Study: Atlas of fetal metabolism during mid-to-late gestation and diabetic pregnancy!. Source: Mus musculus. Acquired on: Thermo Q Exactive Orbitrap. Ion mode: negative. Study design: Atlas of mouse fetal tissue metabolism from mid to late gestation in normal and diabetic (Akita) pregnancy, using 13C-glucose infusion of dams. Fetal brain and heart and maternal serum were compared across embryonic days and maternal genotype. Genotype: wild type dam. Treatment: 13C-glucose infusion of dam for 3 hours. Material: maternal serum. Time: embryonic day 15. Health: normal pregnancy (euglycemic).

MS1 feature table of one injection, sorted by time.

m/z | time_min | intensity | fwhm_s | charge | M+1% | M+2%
183.0273 | 0.50 | 1.3e5 | 17 | - | - | -
185.0254 | 0.50 | 4.1e4 | 24 | - | - | -
182.9979 | 0.55 | 3.8e4 | 48 | - | - | -
166.0308 | 0.89 | 3.0e4 | 21 | - | - | -
95.0038 | 0.89 | 1.3e4 | 41 | - | - | -
184.9259 | 0.89 | 1.2e4 | 34 | - | - | -
182.9372 | 0.95 | 1.2e5 | 21 | - | - | -
184.9885 | 0.95 | 4.6e4 | 58 | - | - | -
166.0773 | 0.95 | 3.6e4 | 58 | - | - | -
167.0521 | 0.95 | 2.2e4 | 34 | - | - | -
343.0620 | 1.00 | 2.1e4 | 61 | - | - | -
232.9234 | 1.07 | 1.8e4 | 68 | - | - | -
185.0278 | 1.17 | 3.2e4 | 54 | - | - | -
154.9456 | 1.17 | 2.6e4 | 68 | - | - | -
182.9359 | 1.29 | 1.5e5 | 108 | - | - | -
184.8939 | 1.29 | 4.4e4 | 51 | - | - | -
182.9807 | 1.29 | 3.7e4 | 17 | - | - | -
857.5149 | 1.39 | 2.1e5 | 17 | - | - | -
485.2016 | 1.44 | 2.4e5 | 25 | - | - | -
121.5717 | 1.44 | 2.3e5 | 22 | - | - | -
325.3102 | 1.44 | 1.8e5 | 28 | - | - | -
90.9518 | 1.44 | 1.7e5 | 14 | - | - | -
311.2942 | 1.49 | 4.4e5 | 36 | - | - | -
546.9399 | 1.49 | 3.6e5 | 31 | - | - | -
326.1458 | 1.49 | 3.4e5 | 25 | - | - | -
96.2852 | 1.49 | 2.8e5 | 19 | - | - | -
256.1254 | 1.49 | 2.8e5 | 22 | - | - | -
297.2788 | 1.49 | 2.7e5 | 25 | - | - | -
367.3569 | 1.49 | 2.3e5 | 31 | - | - | -
309.1718 | 1.49 | 2.2e5 | 22 | - | - | -
483.2632 | 1.49 | 2.1e5 | 19 | - | - | -
70.8158 | 1.49 | 1.7e5 | 19 | - | - | -
486.1737 | 1.53 | 4.4e5 | 17 | - | - | -
326.2687 | 1.53 | 4.2e5 | 30 | - | - | -
485.2116 | 1.53 | 4.0e5 | 26 | - | - | -
330.2510 | 1.53 | 3.9e5 | 28 | - | - | -
305.1779 | 1.53 | 3.5e5 | 22 | - | - | -
331.2632 | 1.53 | 3.3e5 | 25 | - | - | -
278.1225 | 1.53 | 3.3e5 | 22 | - | - | -
235.1692 | 1.53 | 3.2e5 | 36 | - | - | -
508.4706 | 1.53 | 2.6e5 | 19 | - | - | -
295.2261 | 1.53 | 2.5e5 | 25 | - | - | -
428.2064 | 1.53 | 2.5e5 | 28 | - | - | -
136.8212 | 1.53 | 2.1e5 | 25 | - | - | -
70.3119 | 1.53 | 1.8e5 | 25 | - | - | -
281.3738 | 1.58 | 4.0e5 | 27 | - | - | -
547.1409 | 1.58 | 3.8e5 | 31 | - | - | -
239.0585 | 1.58 | 3.6e5 | 30 | - | - | -
283.3909 | 1.58 | 3.6e5 | 30 | - | - | -
281.3912 | 1.58 | 3.6e5 | 22 | - | - | -
429.1538 | 1.58 | 3.5e5 | 14 | - | - | -
299.2580 | 1.58 | 3.4e5 | 19 | - | - | -
346.1759 | 1.58 | 3.1e5 | 22 | - | - | -
485.1385 | 1.58 | 3.0e5 | 33 | - | - | -
403.1877 | 1.58 | 2.8e5 | 11 | - | - | -
267.1951 | 1.58 | 2.8e5 | 22 | - | - | -
871.4642 | 1.58 | 2.4e5 | 22 | - | - | -
215.1638 | 1.62 | 4.0e5 | 14 | - | - | -
341.2791 | 1.62 | 3.7e5 | 27 | - | - | -
183.1375 | 1.62 | 3.6e5 | 17 | - | - | -
536.5018 | 1.62 | 3.6e5 | 14 | - | - | -
327.1787 | 1.62 | 3.4e5 | 22 | - | - | -
619.2864 | 1.62 | 3.3e5 | 22 | - | - | -
485.4298 | 1.62 | 3.1e5 | 31 | - | - | -
293.1762 | 1.62 | 3.0e5 | 39 | - | - | -
295.2632 | 1.62 | 2.9e5 | 28 | - | - | -
315.2165 | 1.62 | 2.9e5 | 17 | - | - | -
395.2422 | 1.62 | 2.7e5 | 25 | - | - | -
91.2423 | 1.62 | 2.7e5 | 19 | - | - | -
301.2004 | 1.62 | 2.5e5 | 19 | - | - | -
168.9878 | 1.62 | 2.3e5 | 14 | - | - | -
227.2478 | 1.62 | 2.3e5 | 19 | - | - | -
463.1635 | 1.62 | 1.6e5 | 17 | - | - | -
278.2956 | 1.67 | 4.3e5 | 30 | - | - | -
280.2200 | 1.67 | 4.1e5 | 8 | - | - | -
145.0490 | 1.67 | 4.1e5 | 25 | - | - | -
255.2860 | 1.67 | 4.0e5 | 27 | - | - | -
278.1272 | 1.67 | 3.8e5 | 28 | - | - | -
243.1954 | 1.67 | 3.6e5 | 17 | - | - | -
800.5564 | 1.67 | 3.2e5 | 22 | - | - | -
290.2115 | 1.67 | 3.0e5 | 27 | - | - | -
412.1749 | 1.67 | 2.5e5 | 19 | - | - | -
281.1413 | 1.67 | 2.5e5 | 36 | - | - | -
233.1535 | 1.67 | 2.4e5 | 31 | - | - | -
239.1279 | 1.67 | 2.4e5 | 22 | - | - | -
221.1533 | 1.67 | 2.3e5 | 17 | - | - | -
798.5405 | 1.67 | 2.3e5 | 22 | - | - | -
278.3705 | 1.72 | 4.0e5 | 22 | - | - | -
187.1324 | 1.72 | 3.9e5 | 22 | - | - | -
433.1485 | 1.72 | 3.7e5 | 19 | - | - | -
306.2059 | 1.72 | 3.7e5 | 19 | - | - | -
500.2757 | 1.72 | 3.5e5 | 25 | - | - | -
476.2766 | 1.72 | 3.3e5 | 19 | - | - | -
210.1486 | 1.72 | 3.1e5 | 25 | - | - | -
433.2336 | 1.72 | 2.7e5 | 22 | - | - | -
311.2215 | 1.72 | 2.6e5 | 22 | - | - | -
435.2495 | 1.72 | 2.5e5 | 16 | - | - | -
195.1377 | 1.72 | 2.5e5 | 22 | - | - | -
547.6205 | 1.72 | 2.4e5 | 17 | - | - | -
282.6095 | 1.72 | 2.3e5 | 14 | - | - | -
287.2215 | 1.72 | 2.2e5 | 14 | - | - | -
287.1850 | 1.72 | 2.2e5 | 19 | - | - | -
498.2871 | 1.72 | 2.0e5 | 14 | - | - | -
339.1805 | 1.72 | 1.4e5 | 11 | - | - | -
165.0393 | 1.76 | 4.3e5 | 19 | - | - | -
184.1327 | 1.76 | 3.4e5 | 19 | - | - | -
252.2324 | 1.76 | 2.4e5 | 27 | - | - | -
349.2368 | 1.76 | 2.1e5 | 16 | - | - | -
821.5635 | 1.76 | 1.9e5 | 22 | - | - | -
578.3066 | 1.76 | 1.6e5 | 25 | - | - | -
537.3274 | 1.76 | 1.5e5 | 25 | - | - | -
99.0435 | 1.81 | 4.5e5 | 19 | - | - | -
155.0697 | 1.81 | 4.4e5 | 22 | - | - | -
437.2650 | 1.81 | 3.1e5 | 22 | - | - | -
119.0485 | 1.81 | 2.6e5 | 22 | - | - | -
554.3069 | 1.81 | 2.6e5 | 22 | - | - | -
309.2056 | 1.81 | 2.6e5 | 16 | - | - | -
198.1121 | 1.81 | 2.6e5 | 19 | - | - | -
242.1750 | 1.81 | 2.4e5 | 19 | - | - | -
324.2169 | 1.81 | 2.3e5 | 22 | - | - | -
213.1119 | 1.81 | 2.2e5 | 25 | - | - | -
151.0384 | 1.81 | 1.7e5 | 31 | - | - | -
465.1423 | 1.85 | 3.8e5 | 16 | - | - | -
285.2056 | 1.85 | 3.6e5 | 22 | - | - | -
159.1374 | 1.85 | 3.5e5 | 16 | - | - | -
279.2793 | 1.85 | 3.1e5 | 30 | - | - | -
389.1957 | 1.85 | 3.0e5 | 16 | - | - | -
173.1168 | 1.85 | 2.8e5 | 19 | - | - | -
375.1801 | 1.85 | 2.1e5 | 14 | - | - | -
197.1169 | 1.85 | 1.2e5 | 14 | - | - | -
405.2630 | 1.90 | 4.3e5 | 17 | - | - | -
253.0708 | 1.90 | 4.3e5 | 17 | - | - | -
358.1679 | 1.90 | 4.0e5 | 14 | - | - | -
186.1484 | 1.90 | 3.7e5 | 11 | - | - | -
156.1013 | 1.90 | 3.3e5 | 25 | - | - | -
145.1217 | 1.90 | 3.2e5 | 14 | - | - | -
391.2836 | 1.90 | 2.9e5 | 17 | - | - | -
313.1183 | 1.90 | 2.8e5 | 11 | - | - | -
281.2954 | 1.90 | 2.3e5 | 25 | - | - | -
249.1485 | 1.90 | 2.0e5 | 17 | - | - | -
107.0484 | 1.90 | 1.9e5 | 20 | - | - | -
169.0855 | 1.90 | 1.9e5 | 22 | - | - | -
225.1119 | 1.90 | 1.9e5 | 17 | - | - | -
229.1434 | 1.90 | 1.6e5 | 19 | - | - | -
182.9889 | 1.90 | 1.5e5 | 72 | - | - | -
182.8970 | 1.90 | 1.4e5 | 68 | - | - | -
115.0020 | 1.90 | 1.3e5 | 84 | - | - | -
127.0748 | 1.95 | 4.3e5 | 8 | - | - | -
271.1907 | 1.95 | 4.3e5 | 17 | - | - | -
281.1746 | 1.95 | 3.6e5 | 14 | - | - | -
183.1011 | 1.95 | 3.5e5 | 19 | - | - | -
311.0759 | 1.95 | 3.4e5 | 11 | - | - | -
145.0853 | 1.95 | 3.2e5 | 8 | - | - | -
331.1900 | 1.95 | 3.2e5 | 17 | - | - | -
211.0961 | 1.95 | 2.9e5 | 14 | - | - | -
184.0964 | 1.95 | 2.9e5 | 11 | - | - | -
194.9872 | 1.95 | 2.5e5 | 17 | - | - | -
187.0960 | 1.95 | 2.3e5 | 19 | - | - | -
199.0962 | 1.95 | 2.2e5 | 19 | - | - | -
189.1117 | 1.95 | 2.1e5 | 17 | - | - | -
227.1276 | 1.95 | 2.0e5 | 22 | - | - | -
201.1118 | 1.95 | 1.6e5 | 56 | - | - | -
297.1694 | 1.95 | 1.5e5 | 14 | - | - | -
239.1389 | 1.95 | 1.3e5 | 285 | - | - | -
215.0911 | 1.95 | 1.2e5 | 14 | - | - | -
186.9774 | 1.95 | 1.2e5 | 14 | - | - | -
238.1264 | 1.95 | 1.2e5 | 14 | - | - | -
257.1382 | 1.95 | 1.1e5 | 17 | - | - | -
267.1591 | 1.99 | 4.6e5 | 8 | - | - | -
202.1071 | 1.99 | 4.4e5 | 8 | - | - | -
193.0491 | 1.99 | 4.4e5 | 8 | - | - | -
267.1228 | 1.99 | 4.3e5 | 11 | - | - | -
537.2314 | 1.99 | 4.2e5 | 8 | - | - | -
242.1387 | 1.99 | 4.1e5 | 14 | - | - | -
157.0854 | 1.99 | 4.1e5 | 17 | - | - | -
255.1590 | 1.99 | 3.7e5 | 11 | - | - | -
269.1745 | 1.99 | 3.6e5 | 8 | - | - | -
377.1955 | 1.99 | 3.0e5 | 17 | - | - | -
363.2166 | 1.99 | 2.0e5 | 28 | - | - | -
203.1274 | 1.99 | 1.8e5 | 17 | - | - | -
185.0803 | 1.99 | 1.7e5 | 25 | - | - | -
285.1327 | 1.99 | 1.3e5 | 17 | - | - | -
215.0006 | 1.99 | 1.2e5 | 20 | - | - | -
245.0381 | 2.04 | 1.5e5 | 12 | - | - | -
280.2886 | 2.04 | 1.1e5 | 12 | - | - | -
172.9663 | 2.09 | 3.3e5 | 21 | - | - | -
137.0228 | 2.09 | 2.9e5 | 23 | - | - | -
172.9293 | 2.09 | 2.9e5 | 24 | - | - | -
113.0228 | 2.09 | 1.9e5 | 51 | - | - | -
171.0105 | 2.09 | 1.4e5 | 33 | - | - | -
203.0007 | 2.09 | 1.2e5 | 17 | - | - | -
278.2996 | 2.09 | 1.1e5 | 11 | - | - | -
172.9802 | 2.09 | 9.4e4 | 24 | - | - | -
281.3194 | 2.09 | 9.0e4 | 17 | - | - | -
215.1388 | 2.09 | 6.3e4 | 27 | - | - | -
93.0326 | 2.14 | 3.3e5 | 30 | - | - | -
173.9894 | 2.14 | 2.9e5 | 24 | - | - | -
79.9554 | 2.14 | 1.5e5 | 36 | - | - | -
182.9541 | 2.14 | 9.8e4 | 24 | - | - | -
190.0529 | 2.18 | 4.0e5 | 45 | - | - | -
